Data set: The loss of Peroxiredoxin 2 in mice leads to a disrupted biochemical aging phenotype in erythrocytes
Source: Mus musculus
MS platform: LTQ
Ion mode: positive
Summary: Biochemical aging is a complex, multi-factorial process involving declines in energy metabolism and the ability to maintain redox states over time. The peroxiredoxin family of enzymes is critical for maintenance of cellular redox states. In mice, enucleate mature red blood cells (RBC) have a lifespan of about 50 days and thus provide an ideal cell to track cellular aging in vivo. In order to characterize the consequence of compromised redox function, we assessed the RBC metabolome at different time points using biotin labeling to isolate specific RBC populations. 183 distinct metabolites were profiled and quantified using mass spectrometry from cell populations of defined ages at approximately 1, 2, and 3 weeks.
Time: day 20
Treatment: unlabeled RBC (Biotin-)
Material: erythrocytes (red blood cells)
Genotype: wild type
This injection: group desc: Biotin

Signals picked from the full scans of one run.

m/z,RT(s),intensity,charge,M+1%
295.3,350,1.6e4,-,-
170.2,350,1.5e4,-,-
248.2,350,1.5e4,-,-
856.8,350,1.2e4,-,-
137.2,350,1.1e4,-,-
123.1,350,1.1e4,-,-
841.1,350,4.8e4,-,-
369.5,350,3.9e4,-,-
853.7,350,3.4e4,-,-
184.2,350,3.0e4,-,-
211.2,350,1.5e4,-,-
178.2,350,1.5e4,-,-
228.1,350,1.5e4,-,-
226.2,350,1.4e4,-,-
140.3,350,1.4e4,-,-
733.6,350,1.4e4,-,-
845.3,350,1.3e4,-,-
296.1,350,1.2e4,-,-
336.8,350,3.9e4,-,-
435.4,350,2.9e4,-,-
217.1,350,2.8e4,-,-
818.6,350,2.7e4,-,-
338.1,350,2.6e4,-,-
239.2,350,2.3e4,-,-
246.1,350,2.2e4,-,-
237.1,350,2.1e4,-,-
538.3,350,2.0e4,-,-
398.3,350,2.0e4,-,-
213.2,350,1.7e4,-,-
872.5,350,1.7e4,-,-
689.7,350,1.7e4,-,-
216.1,350,1.7e4,-,-
363.2,350,1.6e4,-,-
241.2,350,1.3e4,-,-
321.2,350,1.2e4,-,-
960.4,350,1.2e4,-,-
340.4,350,1.1e4,-,-
893.4,350,1.1e4,-,-
375.3,351,4.0e4,-,-
234.1,351,3.7e4,1,28
164.2,351,2.9e4,-,-
251.2,351,1.8e4,-,-
261.3,351,1.8e4,-,-
586.4,351,1.4e4,-,-
502.3,351,1.4e4,-,-
891.0,351,1.4e4,-,-
259.2,351,1.3e4,-,-
457.3,351,1.3e4,-,-
843.6,351,1.3e4,-,-
288.1,351,1.2e4,-,-
533.4,351,1.2e4,-,-
902.9,351,1.1e4,-,-
614.4,351,1.0e4,-,-
204.2,351,6.3e4,-,-
604.8,351,3.6e4,-,-
373.4,351,3.2e4,-,-
838.3,351,2.8e4,-,-
741.4,351,2.5e4,1,33
883.4,351,2.5e4,-,-
299.2,351,2.5e4,-,-
412.6,351,2.4e4,-,-
821.0,351,2.4e4,-,-
379.3,351,2.4e4,-,-
182.1,351,2.4e4,-,-
445.4,351,2.1e4,-,-
376.3,351,2.1e4,-,-
148.3,351,2.0e4,-,-
155.1,351,2.0e4,-,-
390.5,351,2.0e4,-,-
606.4,351,1.9e4,-,-
826.5,351,1.9e4,-,-
642.4,351,1.9e4,-,-
667.5,351,1.8e4,-,-
874.5,351,1.8e4,-,-
447.4,351,1.7e4,1,47
328.3,351,1.6e4,-,-
433.4,351,1.6e4,-,-
298.2,351,1.5e4,-,-
269.2,351,1.5e4,-,-
309.2,351,1.5e4,-,-
294.2,351,1.5e4,-,-
421.3,351,1.4e4,-,-
191.2,351,1.4e4,-,-
131.2,351,1.4e4,-,-
276.3,351,1.3e4,-,-
922.6,351,1.2e4,-,-
493.6,351,1.1e4,-,-
495.5,351,1.1e4,-,-
143.2,351,1.0e4,-,-
672.4,351,1.0e4,-,-
284.3,352,7.0e4,1,27
897.6,352,5.6e4,1,54
410.3,352,4.3e4,-,-
357.2,352,2.8e4,-,-
554.5,352,2.8e4,1,33
820.2,352,2.6e4,-,-
374.1,352,2.4e4,-,-
343.2,352,2.4e4,-,-
386.3,352,2.1e4,-,-
124.1,352,2.0e4,-,-
